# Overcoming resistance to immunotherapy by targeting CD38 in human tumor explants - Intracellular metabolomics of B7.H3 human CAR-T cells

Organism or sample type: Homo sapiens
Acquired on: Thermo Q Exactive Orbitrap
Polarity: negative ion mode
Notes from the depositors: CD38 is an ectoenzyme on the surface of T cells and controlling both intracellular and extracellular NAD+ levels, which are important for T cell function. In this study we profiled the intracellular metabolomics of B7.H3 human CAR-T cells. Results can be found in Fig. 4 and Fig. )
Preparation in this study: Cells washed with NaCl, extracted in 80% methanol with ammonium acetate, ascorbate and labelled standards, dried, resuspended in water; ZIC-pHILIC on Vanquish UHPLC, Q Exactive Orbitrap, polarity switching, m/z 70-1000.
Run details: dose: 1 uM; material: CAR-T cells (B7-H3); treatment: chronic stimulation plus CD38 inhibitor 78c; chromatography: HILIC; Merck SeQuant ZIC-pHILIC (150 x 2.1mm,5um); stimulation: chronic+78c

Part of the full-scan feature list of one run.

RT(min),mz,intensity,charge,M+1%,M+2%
3.23,163.062,5.7e5,-,-,-
3.23,165.030,5.6e5,-,-,-
3.23,175.062,4.6e5,-,-,-
3.23,171.067,4.6e5,-,-,-
3.23,159.067,3.5e5,-,-,-
3.23,110.024,3.4e5,-,-,-
3.23,125.035,3.3e5,-,-,-
3.23,108.020,3.3e5,-,-,-
3.23,166.061,3.0e5,-,-,-
3.23,118.041,2.6e5,-,-,-
3.23,147.067,2.6e5,-,-,-
3.23,176.056,2.6e5,-,-,-
3.23,189.078,2.5e5,-,-,-
3.23,113.035,2.5e5,-,-,-
3.23,202.073,2.3e5,-,-,-
3.23,177.078,2.2e5,-,-,-
3.23,173.083,1.8e5,-,-,-
3.23,138.031,1.8e5,-,-,-
3.23,208.048,1.8e5,-,-,-
3.23,160.063,1.6e5,-,-,-
3.23,206.093,1.5e5,-,-,-
3.23,188.056,1.4e5,-,-,-
3.23,180.077,1.4e5,-,-,-
3.25,285.025,2.1e5,-,-,-
3.25,337.115,1.5e5,-,-,-
3.27,310.902,2.5e5,-,-,-
3.29,232.924,9.2e5,-,-,-
3.29,370.869,3.8e5,-,-,-
3.29,170.045,2.2e5,-,-,-
3.29,292.891,2.1e5,-,-,-
3.31,199.024,4.6e5,-,-,-
3.31,154.051,2.8e5,-,-,-
3.31,138.056,1.5e5,-,-,-
3.33,212.056,9.5e5,1,10,-
3.33,182.045,6.4e5,-,-,-
3.33,168.066,4.8e5,-,-,-
3.33,207.041,3.2e5,-,-,-
3.33,197.056,2.3e5,-,-,-
3.35,226.035,5.5e5,-,-,-
3.35,185.056,3.5e5,-,-,-
3.35,151.040,1.4e5,-,-,-
3.37,257.030,8.0e5,1,13,-
3.37,180.030,1.8e5,-,-,-
3.39,166.998,1.2e6,1,8,-
3.39,223.024,7.0e5,1,14,-
3.39,260.041,2.1e5,-,-,-
3.39,170.009,1.9e5,-,-,-
3.39,217.028,1.7e5,-,-,-
3.39,254.078,1.6e5,-,-,-
3.39,280.902,1.5e5,-,-,-
3.39,194.057,1.4e5,-,-,-
3.41,276.931,2.4e5,-,-,-
3.41,238.072,1.5e5,-,-,-
3.45,135.030,7.7e5,-,-,-
3.45,117.019,5.5e5,-,-,-
3.45,89.024,5.3e5,-,-,-
3.45,217.035,4.5e5,1,10,-
3.46,161.009,3.4e5,-,-,-
3.46,168.999,2.7e5,-,-,-
3.48,124.991,8.0e5,-,-,-
3.48,119.035,3.6e5,-,-,-
3.48,168.030,3.1e5,-,-,-
3.52,139.076,2.3e5,-,-,-
3.54,194.065,2.1e5,-,-,-
3.54,355.067,2.0e5,-,-,-
3.54,270.061,1.9e5,-,-,-
3.56,211.036,1.4e5,-,-,-
3.58,284.041,8.3e5,-,-,-
3.58,300.036,1.4e5,-,-,-
3.60,325.020,2.3e5,-,-,-
3.62,145.052,1.2e6,-,-,-
3.62,121.052,1.1e6,-,-,-
3.62,122.036,7.8e5,-,-,-
3.62,148.051,7.1e5,-,-,-
3.62,163.062,7.0e5,-,-,-
3.62,171.067,6.5e5,-,-,-
3.62,136.051,6.3e5,-,-,-
3.62,133.052,5.4e5,-,-,-
3.62,157.052,4.7e5,-,-,-
3.62,175.062,4.5e5,-,-,-
3.62,118.041,4.4e5,-,-,-
3.62,126.019,4.3e5,-,-,-
3.62,159.067,4.2e5,-,-,-
3.62,108.020,3.9e5,-,-,-
3.62,189.078,3.5e5,-,-,-
3.62,147.067,3.4e5,-,-,-
3.62,150.067,3.4e5,-,-,-
3.62,200.056,3.3e5,-,-,-
3.62,202.073,3.0e5,-,-,-
3.62,162.067,3.0e5,-,-,-
3.62,149.047,2.9e5,-,-,-
3.62,177.078,2.8e5,-,-,-
3.62,173.083,2.6e5,-,-,-
3.62,130.041,2.6e5,-,-,-
3.62,186.078,2.5e5,-,-,-
3.62,225.089,1.8e5,-,-,-
3.62,228.089,1.5e5,-,-,-
3.62,144.056,1.4e5,-,-,-
3.62,212.093,1.4e5,-,-,-
3.62,210.078,1.4e5,-,-,-
3.64,87.045,6.6e5,-,-,-
3.64,203.019,3.7e5,-,-,-
3.64,111.056,3.4e5,-,-,-
3.64,225.040,1.8e5,-,-,-
3.64,183.041,1.7e5,-,-,-
3.64,189.040,1.7e5,-,-,-
3.66,225.051,6.6e5,-,-,-
3.66,221.030,4.1e5,-,-,-
3.66,185.045,1.7e5,-,-,-
3.68,420.991,2.5e5,-,-,-
3.70,243.050,1.3e6,-,-,-
3.70,299.040,3.2e5,-,-,-
3.70,124.004,2.7e5,-,-,-
3.70,313.056,2.2e5,-,-,-
3.70,393.023,1.6e5,-,-,-
3.70,350.051,1.5e5,-,-,-
3.74,125.072,1.8e5,-,-,-
3.76,315.045,5.0e5,-,-,-
3.76,244.054,1.7e5,-,-,-
3.76,213.012,1.5e5,-,-,-
3.76,314.049,1.5e5,-,-,-
3.78,73.029,9.9e5,-,-,-
3.78,83.014,3.2e5,-,-,-
3.78,251.912,2.2e5,-,-,-
3.78,267.031,2.1e5,-,-,-
3.80,227.067,8.8e5,-,-,-
3.80,359.042,4.3e5,-,-,-
3.80,124.004,3.7e5,-,-,-
3.80,239.019,1.8e5,-,-,-
3.82,87.008,5.5e5,-,-,-
3.83,115.003,7.7e5,-,-,-
3.83,194.049,7.3e5,-,-,-
3.83,253.910,2.0e5,-,-,-
3.85,232.924,8.0e5,-,-,-
3.85,133.991,5.1e5,-,-,-
3.85,213.051,3.4e5,-,-,-
3.87,228.051,1.1e6,-,-,-
3.87,204.051,3.6e5,-,-,-
3.87,336.083,2.1e5,-,-,-
3.87,200.020,1.7e5,-,-,-
3.87,94.983,1.7e5,-,-,-
3.87,182.093,1.5e5,-,-,-
3.89,185.009,8.6e5,-,-,-
3.89,247.045,4.4e5,-,-,-
3.89,341.015,1.6e5,-,-,-
3.89,332.024,1.4e5,-,-,-
3.91,456.089,1.6e5,-,-,-
3.93,132.056,4.6e5,-,-,-
3.93,163.062,4.5e5,-,-,-
3.93,224.019,4.4e5,-,-,-
3.93,153.030,4.0e5,-,-,-
3.93,125.035,3.5e5,-,-,-
3.95,232.924,4.1e5,-,-,-
3.95,255.051,1.5e5,-,-,-
3.97,192.033,3.0e5,-,-,-
3.99,277.056,2.7e5,-,-,-
3.99,339.083,2.0e5,-,-,-
4.01,194.045,7.3e5,1,13,-
4.01,258.061,4.6e5,1,12,-
4.03,241.046,6.5e5,-,-,-
4.03,429.027,4.8e5,1,20,-
4.03,246.033,2.6e5,-,-,-
4.03,281.077,1.9e5,-,-,-
4.03,123.051,1.5e5,-,-,-
4.03,153.060,1.4e5,-,-,-
4.05,323.088,1.7e5,-,-,-
4.09,597.168,2.5e5,-,-,-
4.09,122.048,2.1e5,-,-,-
4.09,196.025,1.4e5,-,-,-
4.11,267.062,3.3e5,-,-,-
4.11,170.065,2.3e5,-,-,-
4.11,108.033,1.8e5,-,-,-
4.11,349.003,1.7e5,-,-,-
4.11,164.035,1.5e5,-,-,-
4.12,170.045,1.1e6,1,8,-
4.12,115.040,6.7e5,-,-,-
4.12,486.135,6.6e5,1,21,-
4.12,167.046,5.2e5,-,-,-
4.12,513.136,3.1e5,-,-,-
4.12,93.046,2.2e5,-,-,-
4.12,309.072,1.8e5,-,-,-
4.14,139.051,8.4e5,-,-,-
4.14,122.044,3.7e5,-,-,-
4.14,455.023,1.9e5,-,-,-
4.14,297.072,1.8e5,-,-,-
4.14,217.022,1.5e5,-,-,-
4.16,198.040,5.0e5,-,-,-
4.16,354.987,1.6e5,-,-,-
4.18,247.033,5.8e5,-,-,-
4.18,437.012,4.2e5,1,24,-
4.18,655.127,3.1e5,-,-,-
4.18,533.112,2.9e5,-,-,-
4.18,88.988,2.2e5,-,-,-
4.18,154.064,1.8e5,-,-,-
4.20,275.040,3.6e5,-,-,-
4.20,413.083,2.4e5,-,-,-
4.20,299.026,1.8e5,-,-,-
4.20,429.078,1.6e5,-,-,-
4.20,239.067,1.4e5,-,-,-
4.22,121.052,1.2e6,-,-,-
